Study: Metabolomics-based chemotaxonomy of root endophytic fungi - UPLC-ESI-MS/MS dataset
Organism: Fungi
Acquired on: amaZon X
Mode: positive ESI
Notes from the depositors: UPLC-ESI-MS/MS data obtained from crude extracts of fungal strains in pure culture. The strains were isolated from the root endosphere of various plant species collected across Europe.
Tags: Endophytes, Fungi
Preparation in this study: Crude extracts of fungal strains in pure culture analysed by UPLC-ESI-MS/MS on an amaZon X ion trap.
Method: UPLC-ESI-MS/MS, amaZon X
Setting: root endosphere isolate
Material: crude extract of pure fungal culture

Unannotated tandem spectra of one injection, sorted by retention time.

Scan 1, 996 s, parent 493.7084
381.207:999 475.382:384 449.269:358 435.232:264 382.199:213 270.328:203 269.074:199 492.202:175 447.131:173 328.835:122 474.313:120 433.228:109 472.255:108 295.085:101 154.177:98 367.155:91 348.186:89 474.968:89 383.179:87 335.205:84 394.386:84 265.271:84

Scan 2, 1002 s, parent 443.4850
385.247:999 441.270:944 261.136:934 247.152:776 427.381:650 399.151:589 425.167:588 161.078:577 399.353:514 256.152:455 331.145:428 383.473:404 271.082:390 357.139:370 375.098:364 146.022:346 409.358:345 396.387:342 259.188:333 207.237:327 426.188:321 384.337:321

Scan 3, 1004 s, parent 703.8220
569.362:999 573.355:719 419.223:589 420.250:466 685.357:421 350.119:357 504.184:355 685.099:341 647.466:329 577.328:329 686.288:310 285.068:295 587.272:255 477.191:241 449.230:240 503.172:230 637.003:229 571.273:228 487.432:225 615.209:214 533.990:211 552.834:207

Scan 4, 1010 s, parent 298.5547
254.272:999 141.084:658 268.303:433 283.303:354 271.303:334 269.272:294 279.177:254 195.054:161 270.303:151

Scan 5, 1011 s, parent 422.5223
336.257:999 337.266:265 350.254:141 134.083:117 148.109:108 377.246:91 321.167:60 322.214:59 338.255:46 195.033:46 162.099:43 364.259:41

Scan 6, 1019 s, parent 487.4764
429.236:999 485.270:717 264.095:696 304.983:594 441.182:566 471.326:459 431.246:351 470.375:334 189.124:309 265.176:289 468.302:279 229.157:275 261.183:247 305.117:238 445.116:232 306.045:219 443.375:204 469.115:199 299.144:188 367.287:174 428.076:171 472.090:170

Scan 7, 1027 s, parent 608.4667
580.293:999 606.451:836 354.981:487 467.340:335 591.409:293 590.336:244 354.294:238 555.149:233 527.361:226 256.148:219 519.175:211 449.204:211 535.332:207 563.009:199 284.928:177 263.209:176 450.218:168 582.388:168 489.053:151 462.299:150 589.278:149 494.325:148

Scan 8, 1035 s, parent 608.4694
580.311:999 606.452:373 581.296:356 467.310:292 354.988:230 433.311:143 461.324:122 589.390:122 563.291:115 356.268:114 495.244:106 353.245:101 316.053:99 564.304:98 590.471:98 468.322:95 538.612:94 585.178:92 438.042:84 561.463:83 435.227:83 423.304:82

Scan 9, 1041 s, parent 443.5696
261.072:999 385.270:733 399.232:598 427.310:483 311.276:475 425.287:399 387.275:360 397.194:359 441.329:314 331.186:309 325.223:296 309.305:289 383.238:239 398.098:237 367.246:229 401.358:228 426.362:222 185.101:219 386.139:214 341.264:207 306.768:206 368.202:206

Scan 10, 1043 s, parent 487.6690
305.122:999 429.287:856 471.288:653 468.346:491 441.258:476 264.099:388 485.271:341 443.260:314 401.366:292 367.301:282 469.379:280 467.323:234 261.130:233 439.344:231 485.468:227 445.295:224 345.126:219 426.303:219 430.358:201 242.999:198 315.093:190 177.040:185

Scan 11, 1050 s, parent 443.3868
261.130:999 385.287:603 425.294:430 399.149:420 311.297:377 355.125:350 306.845:339 424.356:320 357.242:318 358.305:282 271.098:256 382.324:254 432.118:237 359.104:221 386.318:209 339.272:208 441.405:184 226.886:177 159.019:171 217.080:167 257.143:166 356.289:164

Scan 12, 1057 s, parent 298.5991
270.232:999 240.116:554 279.194:479 195.209:466 157.959:426 176.116:372 156.897:368 100.086:308 184.803:254 282.302:132 280.052:119 252.029:84

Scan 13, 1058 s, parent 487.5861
485.320:999 305.101:805 468.291:748 471.289:722 264.154:643 429.259:443 441.209:402 275.102:395 176.907:363 231.143:358 189.111:344 424.246:289 469.193:274 431.205:272 160.983:261 315.167:251 367.234:246 407.262:240 470.424:235 339.688:235 427.380:227 442.706:216

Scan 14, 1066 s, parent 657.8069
319.193:999 375.225:519 320.211:156 321.218:88 377.234:88 640.389:64 655.514:59 639.167:52 376.245:47 610.312:45 641.386:44 317.083:40

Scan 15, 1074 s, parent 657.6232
319.221:999 375.261:426 320.182:267 640.263:115 579.282:96 637.314:94 377.272:92 611.463:89 376.221:87 638.329:84 638.586:81 612.392:70 641.395:62 321.197:62 392.032:50 430.327:49 640.788:47 633.306:46 620.064:46 456.241:44 655.409:44 338.075:42

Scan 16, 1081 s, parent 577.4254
575.343:999 559.293:302 265.275:261 554.484:190 560.313:180 558.473:171 553.179:134 313.274:119 239.158:118 555.529:109 555.153:107 530.170:107 498.495:98 334.178:97 177.107:87 253.134:84 427.228:81 558.146:78 210.991:73 411.209:72 213.990:72 559.697:72

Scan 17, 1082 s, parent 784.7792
766.641:999 767.506:619 720.816:618 782.570:519 741.929:496 769.148:484 781.485:462 675.334:452 764.523:430 742.642:412 764.067:398 527.576:396 631.397:393 279.334:390 764.251:388 597.345:377 717.800:374 703.314:373 469.299:372 703.804:349 749.360:348 556.334:348

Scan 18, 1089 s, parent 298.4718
280.145:999 257.116:803 179.994:560 261.155:489 273.747:473 279.193:442 124.064:265 268.991:261 133.128:243 153.115:227 241.834:219 241.209:215 244.178:203 200.084:195 255.803:184 294.107:161 207.022:161 186.240:160 270.272:157 281.084:147 231.106:142 218.959:141

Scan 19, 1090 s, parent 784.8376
767.523:999 737.770:953 768.679:869 765.302:800 597.528:796 654.322:743 761.246:740 766.393:734 739.365:693 756.209:687 725.217:669 702.116:666 721.210:664 499.169:657 763.617:620 680.866:617 705.101:607 761.777:551 376.244:547 742.745:536 650.304:519 750.460:519

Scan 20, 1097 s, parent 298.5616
279.205:999 273.751:599 280.275:528 149.116:400 242.053:380 238.991:288 143.178:284 222.749:272 241.272:259 280.004:253 282.116:233 276.741:218 180.053:208 223.928:205 274.741:168 199.053:168 275.899:133 139.115:131 225.053:129 172.990:129 154.990:123

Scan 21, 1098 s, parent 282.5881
247.210:999 265.177:717 259.799:201 163.134:185 248.240:178 266.207:168 240.038:156 191.145:146 109.132:144 149.182:135 177.143:129 121.056:122 156.153:108 261.156:103 167.073:86 263.136:84 258.762:79 225.987:69 125.080:69 114.128:64 276.179:60 264.227:58

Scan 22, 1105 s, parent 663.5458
543.354:999 544.333:319 607.311:314 551.279:292 336.163:146 495.195:139 608.315:132 549.306:124 552.343:87 648.352:83 550.263:66 545.314:53

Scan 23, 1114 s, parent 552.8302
361.866:999 493.178:234 523.640:190 491.098:163 492.392:160 455.137:155 490.654:153 497.703:150 523.192:138 496.535:135 494.436:129 492.709:127 491.874:127 491.532:111 494.787:109 474.153:105 533.900:98 523.425:90 522.601:89 524.004:87 534.272:83 495.304:82

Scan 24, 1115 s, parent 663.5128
543.365:999 607.327:583 544.342:402 551.280:350 552.232:198 647.389:180 549.266:171 608.271:151 496.260:85 336.161:76 648.407:75 583.266:70 644.289:70 495.217:65 654.484:60 616.903:59 640.044:57 569.764:51 449.214:51 499.363:48 552.428:46 658.157:46

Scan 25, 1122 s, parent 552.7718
361.857:999 494.838:195 492.756:191 492.179:178 490.943:173 491.828:150 493.078:143 493.896:135 522.947:129 493.370:111 497.946:107 473.295:106 523.847:103 362.840:102 494.168:101 534.206:99 489.839:94 523.578:93 508.046:93 493.570:92 490.508:91 455.216:91

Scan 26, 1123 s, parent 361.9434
199.914:999 289.847:772 295.866:331 333.821:303 344.902:285 171.994:251 339.940:237 342.282:219 341.049:218 350.961:205 340.337:205 308.814:191 338.820:190 342.089:186 338.337:179 346.334:170 314.043:144 288.054:140 337.932:139 321.073:131 346.963:130 324.961:125

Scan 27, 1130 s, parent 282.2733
247.229:999 265.199:579 149.112:215 248.257:202 135.066:151 266.272:148 177.116:148 125.069:146 259.229:141 137.149:127 123.146:120 191.143:114 263.199:111 278.897:100 245.170:97 163.049:92 121.112:84 171.069:69 260.841:62 264.178:61 111.147:60 164.177:57

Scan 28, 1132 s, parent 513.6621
455.242:999 497.091:723 489.771:697 488.919:697 495.657:661 491.026:649 505.892:635 505.134:615 487.127:561 495.235:559 506.280:554 490.777:550 468.163:523 490.294:503 504.771:491 492.773:486 487.945:485 502.969:481 504.375:468 510.024:465 456.256:462 492.092:452

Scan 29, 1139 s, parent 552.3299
361.868:999 491.963:483 534.249:452 523.219:217 492.436:209 491.256:200 492.676:193 491.680:181 512.256:176 494.661:173 490.729:156 493.794:155 493.259:154 496.433:149 523.812:131 362.924:122 495.273:116 507.012:114 521.185:111 497.754:110 496.117:110 501.784:105

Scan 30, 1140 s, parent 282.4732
247.175:999 265.208:761 163.052:182 165.074:147 191.166:114 135.119:107 181.101:106 149.039:97 248.124:97 209.131:79 257.741:76 125.088:75 241.798:72 253.024:70 123.051:69 219.084:67 150.133:66 128.022:64 264.181:63 236.765:58 109.147:55 240.053:51

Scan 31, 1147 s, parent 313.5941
227.221:999 267.174:884 254.176:454 130.990:410 108.965:328 269.992:316 284.023:307 123.084:300 147.053:295 226.209:282 159.051:273 296.235:273 213.147:266 255.990:256 191.126:252 229.272:240 257.147:236 218.928:226 255.084:226 132.959:223 239.209:220 109.148:220

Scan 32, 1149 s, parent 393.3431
268.171:999 269.108:263 251.087:175 270.234:161 239.995:156 299.209:129 267.274:128 309.207:122 377.039:122 134.053:111 370.994:111 376.030:106 187.022:102 375.185:89 372.397:88 269.262:86 319.178:85 183.053:84 331.053:76 141.107:76 350.303:75 170.959:71

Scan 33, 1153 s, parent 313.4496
295.153:999 123.099:467 301.678:424 221.084:409 115.107:409 258.181:391 219.054:374 179.053:344 267.132:343 220.031:300 203.147:258 243.178:250 122.008:237 257.255:234 165.053:207 186.928:202 292.303:188 254.147:176 297.834:174 252.999:170 164.147:167 299.116:161

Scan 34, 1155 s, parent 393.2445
268.105:999 269.107:610 280.095:209 185.144:200 375.311:149 199.005:120 251.096:102 210.943:97 148.983:93 336.181:88 265.074:88 350.027:84 335.138:79 267.115:76 333.334:74 345.085:69 296.178:69 351.303:68 334.147:68 113.022:68 349.209:59 211.186:57

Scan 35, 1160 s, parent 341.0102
322.163:999 247.178:885 111.084:632 265.181:625 234.040:586 206.090:579 127.125:546 309.209:433 337.748:393 264.995:364 141.157:338 315.897:328 182.896:325 232.241:321 263.026:321 321.178:303 109.121:293 330.272:289 201.116:288 263.990:286 304.338:265 241.241:249

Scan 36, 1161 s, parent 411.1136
360.087:999 175.128:919 323.137:850 327.181:809 393.679:786 241.027:736 393.289:589 391.031:550 404.241:548 271.928:499 215.235:490 231.091:475 307.084:464 381.303:439 225.084:428 212.147:428 259.209:427 394.119:410 351.085:405 286.223:389 277.178:378 245.116:360
